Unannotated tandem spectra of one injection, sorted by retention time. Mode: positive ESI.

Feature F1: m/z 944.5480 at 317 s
#|M/Z|intensity
1|85.027|7
2|129.053|8
3|141.019|9
4|147.065|18
5|203.177|7
6|217.197|7
7|305.086|8
8|423.363|77
9|424.366|32
10|441.373|100
11|442.375|28
12|599.394|21
13|600.400|7
14|617.405|8

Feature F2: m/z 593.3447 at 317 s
#|M/Z|intensity
1|124.074|7
2|180.102|100
3|181.105|12
4|303.170|67
5|304.176|19
6|343.165|17
7|344.172|17
8|345.177|8
9|468.248|7
10|469.248|3
11|470.267|30
12|471.268|6
13|591.379|3
14|593.343|7

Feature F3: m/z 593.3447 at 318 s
#|M/Z|intensity
1|124.075|7
2|180.102|100
3|181.105|11
4|303.170|48
5|304.172|9
6|305.180|1
7|343.166|12
8|344.172|10
9|345.179|4
10|468.251|7
11|469.249|2
12|470.262|3
13|471.267|1

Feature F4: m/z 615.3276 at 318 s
#|M/Z|intensity
1|146.060|6
2|180.100|8
3|198.057|7
4|202.083|46
5|203.087|7
6|281.162|7
7|293.186|8
8|313.152|100
9|314.155|29
10|315.169|8
11|325.151|67
12|326.156|8
13|327.168|6
14|492.271|9

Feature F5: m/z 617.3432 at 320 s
#|M/Z|intensity
1|180.102|7
2|202.083|65
3|313.152|100
4|314.155|14
5|315.168|33
6|325.152|49
7|326.156|12
8|327.167|8
9|475.995|7
10|477.991|8
11|540.008|22
12|558.019|7
13|593.339|8
14|615.315|8

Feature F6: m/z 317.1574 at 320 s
#|M/Z|intensity
1|120.079|3
2|124.076|10
3|138.090|5
4|180.101|100
5|181.103|5
6|204.033|9
7|205.035|3
8|206.048|14
9|222.045|10
10|224.058|8
11|240.053|12
12|241.062|2
13|242.068|14
14|258.063|6

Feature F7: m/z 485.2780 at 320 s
#|M/Z|intensity
1|60.080|4
2|81.068|4
3|103.038|8
4|131.071|4
5|162.112|100
6|163.113|10
7|166.089|4
8|180.103|7
9|313.065|4
10|315.154|4
11|355.166|4
12|426.194|14
13|437.261|3
14|483.293|4

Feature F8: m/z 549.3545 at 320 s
#|M/Z|intensity
1|95.085|5
2|109.102|6
3|120.082|4
4|134.096|6
5|135.117|5
6|180.102|100
7|181.106|11
8|257.168|40
9|258.169|11
10|293.213|5
11|431.245|4
12|546.326|4
13|547.356|6
14|547.427|4

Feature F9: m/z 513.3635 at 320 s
#|M/Z|intensity
1|180.101|100
2|181.103|12
3|206.047|13
4|303.169|21
5|317.149|7
6|329.112|17
7|331.131|13
8|347.131|23
9|349.142|17
10|365.142|14
11|367.154|20
12|413.238|15
13|431.250|19
14|467.272|8

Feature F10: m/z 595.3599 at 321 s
#|M/Z|intensity
1|124.075|4
2|126.090|1
3|180.102|100
4|181.105|12
5|303.170|29
6|304.173|6
7|305.184|3
8|345.181|3
9|470.265|6
10|471.268|2

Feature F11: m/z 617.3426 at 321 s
#|M/Z|intensity
1|146.056|5
2|180.101|10
3|202.084|49
4|203.088|6
5|303.172|5
6|313.153|100
7|314.155|16
8|315.168|40
9|316.169|9
10|325.152|48
11|326.156|8
12|327.167|11
13|492.247|4
14|540.006|13

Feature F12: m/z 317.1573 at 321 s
#|M/Z|intensity
1|120.080|4
2|124.075|7
3|134.098|2
4|138.092|8
5|180.102|100
6|181.106|12
7|204.032|12
8|206.047|21
9|222.043|8
10|224.060|13
11|240.054|23
12|242.070|19
13|243.068|3
14|258.066|6

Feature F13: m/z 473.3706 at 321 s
#|M/Z|intensity
1|95.085|33
2|107.088|19
3|121.099|21
4|133.100|20
5|135.117|19
6|147.117|28
7|161.133|19
8|171.115|23
9|395.232|31
10|413.237|62
11|431.247|100
12|449.253|64
13|467.267|84
14|468.268|18

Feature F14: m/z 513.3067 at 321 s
#|M/Z|intensity
1|180.101|100
2|181.105|11
3|303.171|57
4|317.152|44
5|329.111|9
6|347.124|29
7|349.146|25
8|365.139|23
9|367.152|21
10|368.157|11
11|431.247|33
12|449.259|43
13|467.268|44
14|511.302|10

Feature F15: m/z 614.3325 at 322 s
#|M/Z|intensity
1|180.102|26
2|202.084|31
3|303.170|10
4|305.184|4
5|313.152|100
6|314.155|14
7|315.168|50
8|316.172|4
9|325.152|66
10|326.155|9
11|327.167|22
12|490.234|3
13|492.247|4
14|510.228|4

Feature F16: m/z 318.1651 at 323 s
#|M/Z|intensity
1|120.080|3
2|121.087|4
3|126.089|3
4|138.091|4
5|180.101|100
6|181.105|10
7|204.032|3
8|206.049|27
9|207.051|3
10|222.044|4
11|224.059|24
12|240.054|4
13|242.070|17
14|243.076|3

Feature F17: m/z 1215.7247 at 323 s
#|M/Z|intensity
1|315.169|3
2|327.169|1
3|615.316|2
4|616.318|1
5|617.331|30
6|618.335|12
7|619.347|100
8|620.350|37
9|621.352|8
10|622.355|1

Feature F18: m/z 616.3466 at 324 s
#|M/Z|intensity
1|180.102|62
2|181.105|8
3|202.084|21
4|303.171|6
5|305.185|17
6|306.190|4
7|313.152|17
8|315.168|100
9|316.170|13
10|325.152|13
11|327.168|47
12|328.171|7
13|456.215|3
14|510.227|9

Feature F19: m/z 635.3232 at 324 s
#|M/Z|intensity
1|180.102|39
2|331.134|39
3|332.136|12
4|347.130|16
5|349.144|77
6|350.145|11
7|367.154|100
8|368.159|17
9|385.144|22
10|456.215|38
11|457.222|11
12|510.229|61
13|511.231|19
14|633.299|13

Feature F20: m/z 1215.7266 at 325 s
#|M/Z|intensity
1|315.167|3
2|327.168|1
3|617.331|19
4|618.333|7
5|619.346|100
6|620.350|35
7|621.352|8
8|622.353|1

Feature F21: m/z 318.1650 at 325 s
#|M/Z|intensity
1|120.080|3
2|121.088|2
3|126.091|3
4|136.111|2
5|138.091|6
6|180.101|100
7|181.106|12
8|204.031|2
9|206.048|29
10|207.052|3
11|224.059|26
12|240.057|3
13|242.070|27
14|243.074|2

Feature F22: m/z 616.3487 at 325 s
#|M/Z|intensity
1|148.073|3
2|180.102|51
3|181.106|6
4|202.083|20
5|303.170|5
6|305.186|13
7|313.154|12
8|315.168|100
9|316.172|14
10|325.154|8
11|327.168|44
12|328.170|6
13|456.219|3
14|510.228|8

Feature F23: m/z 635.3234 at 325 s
#|M/Z|intensity
1|180.101|28
2|331.132|39
3|347.127|10
4|349.143|76
5|350.145|13
6|367.154|100
7|368.155|15
8|385.144|17
9|403.156|8
10|456.216|39
11|457.221|13
12|510.227|51
13|511.229|21
14|633.300|12

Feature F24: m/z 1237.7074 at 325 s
#|M/Z|intensity
1|163.062|11
2|325.114|22
3|433.333|8
4|595.382|12
5|617.331|15
6|619.347|84
7|620.349|35
8|639.309|21
9|640.323|11
10|641.331|100
11|642.331|30
12|1233.675|48
13|1234.677|26
14|1235.664|13

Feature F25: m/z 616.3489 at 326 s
#|M/Z|intensity
1|180.102|36
2|181.105|4
3|202.084|22
4|303.169|3
5|305.186|8
6|313.152|13
7|314.155|2
8|315.168|100
9|316.171|12
10|325.154|9
11|327.168|46
12|328.170|5
13|510.229|6
14|511.232|2

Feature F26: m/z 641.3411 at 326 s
#|M/Z|intensity
1|180.101|33
2|212.066|11
3|224.065|72
4|263.061|13
5|315.168|11
6|337.151|100
7|338.154|26
8|344.082|14
9|349.152|11
10|355.164|16
11|496.237|13
12|514.250|17
13|621.320|31
14|622.327|20

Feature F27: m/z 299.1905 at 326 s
#|M/Z|intensity
1|83.087|3
2|108.081|18
3|109.088|3
4|120.080|4
5|121.098|4
6|126.090|6
7|138.089|4
8|139.100|3
9|150.092|8
10|166.084|6
11|168.102|44
12|169.104|4
13|180.102|100
14|225.088|4

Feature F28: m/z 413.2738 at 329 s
#|M/Z|intensity
1|95.084|84
2|97.064|47
3|107.087|68
4|117.071|46
5|159.116|100
6|171.117|48
7|241.195|50
8|271.219|44
9|272.139|50
10|272.230|69
11|345.192|68
12|394.314|44
13|411.251|65

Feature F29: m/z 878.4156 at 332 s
#|M/Z|intensity
1|308.125|100
2|309.129|19
3|310.138|6
4|311.147|1
5|326.137|15
6|327.142|4
7|593.265|8
8|594.261|2

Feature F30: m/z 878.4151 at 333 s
#|M/Z|intensity
1|99.041|4
2|148.120|5
3|180.100|5
4|231.053|6
5|308.125|100
6|309.133|24
7|326.140|20
8|327.131|7
9|423.365|5
10|441.377|11
11|465.240|4
12|489.324|4
13|578.365|4
14|875.508|4

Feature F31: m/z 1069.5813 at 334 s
#|M/Z|intensity
1|127.039|6
2|145.049|27
3|147.064|6
4|405.350|19
5|406.355|6
6|423.362|100
7|424.366|28
8|441.375|8
9|567.405|30
10|568.408|12
11|581.380|9
12|585.413|6
13|599.392|11
14|725.426|6

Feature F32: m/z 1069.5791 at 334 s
#|M/Z|intensity
1|127.039|6
2|145.049|29
3|147.065|8
4|217.195|5
5|405.352|19
6|406.355|6
7|423.362|100
8|424.366|28
9|425.370|5
10|441.373|10
11|567.405|32
12|568.408|11
13|581.384|10
14|599.396|10

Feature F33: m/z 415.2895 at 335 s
#|M/Z|intensity
1|95.085|27
2|105.069|39
3|121.101|27
4|135.116|31
5|159.117|29
6|161.132|24
7|173.133|24
8|175.150|31
9|201.166|29
10|211.154|24
11|215.181|35
12|261.184|23
13|357.281|100
14|381.312|22

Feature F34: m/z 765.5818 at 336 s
#|M/Z|intensity
1|161.133|4
2|337.253|6
3|339.270|9
4|355.263|29
5|356.268|8
6|357.279|100
7|358.282|28
8|359.281|5
9|373.273|30
10|374.275|8
11|375.290|12
12|376.298|4
13|391.279|4
14|470.270|3

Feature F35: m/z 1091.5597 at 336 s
#|M/Z|intensity
1|308.131|99
2|415.286|100
3|695.428|50
4|697.374|47
5|844.031|51

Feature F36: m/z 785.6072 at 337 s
#|M/Z|intensity
1|135.117|2
2|221.154|1
3|235.170|1
4|321.256|1
5|339.268|13
6|340.272|4
7|355.264|3
8|357.279|100
9|358.282|27
10|359.285|4
11|373.273|5
12|375.288|13
13|376.293|4
14|391.283|2

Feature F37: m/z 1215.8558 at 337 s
#|M/Z|intensity
1|821.523|7
2|822.523|4
3|823.541|100
4|824.544|47
5|825.549|14
6|826.547|3
7|827.535|3
8|829.562|2
9|841.555|2
10|1213.809|1

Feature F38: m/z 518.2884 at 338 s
#|M/Z|intensity
1|395.230|21
2|396.228|4
3|413.236|72
4|414.239|23
5|431.247|100
6|432.252|34
7|447.244|5
8|449.257|95
9|450.260|22
10|467.267|60
11|468.273|17
12|495.261|14
13|496.267|5
14|515.308|4

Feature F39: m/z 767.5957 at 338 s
#|M/Z|intensity
1|161.133|5
2|221.152|5
3|309.263|9
4|337.254|6
5|339.273|8
6|340.275|4
7|355.262|19
8|356.263|6
9|357.279|100
10|358.282|28
11|359.286|4
12|373.269|10
13|374.279|6
14|375.290|13

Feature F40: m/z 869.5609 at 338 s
#|M/Z|intensity
1|357.280|7
2|413.271|7
3|415.281|7
4|437.264|4
5|438.273|4
6|439.268|5
7|473.237|7
8|479.226|4
9|805.531|7
10|821.533|17
11|822.535|12
12|823.539|100
13|824.541|59
14|825.551|16

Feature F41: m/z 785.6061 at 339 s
#|M/Z|intensity
1|309.258|26
2|310.261|8
3|337.252|12
4|338.256|5
5|339.269|10
6|355.263|61
7|356.267|21
8|357.278|64
9|358.283|13
10|373.274|100
11|374.275|35
12|375.282|9
13|391.284|60
14|392.289|17

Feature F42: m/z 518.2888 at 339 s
#|M/Z|intensity
1|411.220|12
2|413.236|55
3|414.239|14
4|429.230|48
5|430.235|15
6|431.246|80
7|432.250|30
8|447.242|86
9|448.245|29
10|449.257|100
11|450.264|29
12|465.253|100
13|466.256|19
14|467.265|48

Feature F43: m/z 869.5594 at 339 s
#|M/Z|intensity
1|355.262|2
2|357.279|2
3|373.275|4
4|391.285|3
5|392.300|2
6|413.267|100
7|414.270|21
8|415.277|12
9|431.275|2
10|820.525|3
11|821.524|10
12|822.528|7
13|823.530|5
14|824.558|3

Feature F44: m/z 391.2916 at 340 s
#|M/Z|intensity
1|107.085|24
2|121.101|21
3|133.101|22
4|145.101|100
5|147.117|27
6|149.132|32
7|159.117|30
8|199.148|39
9|201.163|29
10|213.164|29
11|215.179|21
12|227.179|23
13|309.258|87
14|355.263|36

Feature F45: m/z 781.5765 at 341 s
#|M/Z|intensity
1|215.180|4
2|259.167|7
3|309.257|31
4|310.261|6
5|337.255|12
6|338.256|5
7|355.262|65
8|356.269|12
9|357.275|9
10|373.275|100
11|374.276|36
12|375.283|5
13|391.284|59
14|392.288|14

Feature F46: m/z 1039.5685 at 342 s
#|M/Z|intensity
1|127.040|7
2|129.055|5
3|145.049|26
4|305.089|5
5|405.350|22
6|423.361|100
7|424.365|29
8|441.371|9
9|442.372|5
10|567.406|31
11|568.406|10
12|581.385|6
13|599.391|7
14|725.426|5

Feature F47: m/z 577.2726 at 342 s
#|M/Z|intensity
1|154.931|10
2|269.102|9
3|272.991|8
4|397.240|40
5|398.248|14
6|415.252|92
7|416.251|10
8|433.264|41
9|434.267|15
10|495.209|100
11|496.208|19
12|513.218|89
13|514.224|31
14|531.231|9

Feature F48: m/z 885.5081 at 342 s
#|M/Z|intensity
1|303.172|21
2|305.184|19
3|430.270|42
4|431.279|22
5|470.268|28
6|471.269|11
7|527.201|33
8|528.211|15
9|545.211|100
10|546.214|39
11|563.220|19
12|593.327|13
13|594.336|11
14|595.353|11

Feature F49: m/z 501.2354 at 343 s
#|M/Z|intensity
1|81.070|9
2|95.089|7
3|105.070|7
4|109.099|11
5|121.104|9
6|127.039|13
7|133.101|12
8|142.939|100
9|144.935|8
10|161.134|7
11|261.030|22
12|279.040|24
13|335.022|8
14|499.312|10

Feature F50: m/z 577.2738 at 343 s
#|M/Z|intensity
1|149.132|8
2|345.065|9
3|397.241|47
4|398.250|9
5|415.251|60
6|416.257|23
7|433.264|31
8|434.261|10
9|495.209|94
10|496.210|37
11|497.207|10
12|513.217|100
13|514.219|9
14|531.235|11

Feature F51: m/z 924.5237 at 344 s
#|M/Z|intensity
1|127.039|12
2|141.018|8
3|145.049|35
4|163.060|11
5|201.164|6
6|203.181|6
7|217.195|6
8|405.352|21
9|406.355|6
10|423.362|100
11|424.366|36
12|441.371|6
13|567.404|13
14|599.396|10

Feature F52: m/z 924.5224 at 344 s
#|M/Z|intensity
1|127.039|12
2|141.017|8
3|145.050|35
4|159.029|6
5|163.059|11
6|217.195|8
7|405.352|23
8|406.356|6
9|423.362|100
10|424.365|33
11|441.371|5
12|567.404|12
13|581.381|6
14|599.396|9

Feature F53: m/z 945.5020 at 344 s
#|M/Z|intensity
1|86.095|70
2|127.040|93
3|145.050|92
4|193.117|48
5|361.072|100
6|487.270|84
7|546.272|51
8|586.238|60
9|587.203|50
10|782.415|72

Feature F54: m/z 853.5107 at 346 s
#|M/Z|intensity
1|90.976|11
2|97.029|17
3|109.028|59
4|127.037|21
5|169.050|92
6|170.054|11
7|187.060|77
8|247.080|100
9|421.343|20
10|422.351|15
11|437.194|27
12|439.360|49
13|440.359|15
14|457.368|25

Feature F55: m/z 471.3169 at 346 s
#|M/Z|intensity
1|85.100|37
2|95.085|38
3|109.103|70
4|112.989|33
5|119.086|59
6|120.088|31
7|135.115|30
8|137.057|39
9|137.131|38
10|159.112|39
11|199.145|34
12|205.076|30
13|211.203|33
14|285.242|100

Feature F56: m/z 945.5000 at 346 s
#|M/Z|intensity
1|361.077|68
2|366.199|45
3|519.260|46
4|585.245|100
5|605.269|56
6|633.175|44
7|798.934|48

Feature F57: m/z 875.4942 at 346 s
#|M/Z|intensity
1|247.084|12
2|437.191|100
3|438.202|23
4|871.560|13
5|873.461|12

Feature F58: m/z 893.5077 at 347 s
#|M/Z|intensity
1|127.039|10
2|141.018|8
3|145.050|24
4|201.164|6
5|203.179|9
6|217.191|8
7|365.323|4
8|405.349|18
9|423.363|100
10|424.366|35
11|437.198|7
12|567.402|11
13|581.382|9
14|599.394|7

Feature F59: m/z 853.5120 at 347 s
#|M/Z|intensity
1|109.026|6
2|115.040|3
3|127.039|6
4|169.049|8
5|187.061|11
6|188.064|4
7|247.080|21
8|379.133|5
9|421.349|3
10|437.193|100
11|438.196|25
12|439.195|3
13|439.356|8
14|457.368|2

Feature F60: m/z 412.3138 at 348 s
#|M/Z|intensity
1|67.053|9
2|85.028|18
3|93.069|16
4|94.072|8
5|95.085|18
6|107.084|28
7|109.099|8
8|119.085|100
9|121.102|13
10|135.077|17
11|135.115|10
12|141.073|7
13|144.099|9
14|191.178|10

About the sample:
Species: Homo sapiens
Mass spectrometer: maXis
Preparation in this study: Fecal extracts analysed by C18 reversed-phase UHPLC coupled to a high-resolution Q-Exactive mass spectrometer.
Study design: Untargeted metabolomics of human fecal samples from people with inflammatory bowel disease (Crohn's disease, ulcerative colitis) and healthy people, to relate metabolite profiles to disease group and severity. Runs include extraction blanks, no-injection blanks and standard mixes.
Run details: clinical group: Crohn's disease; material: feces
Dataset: IBD Severity Part 2 Human Samples
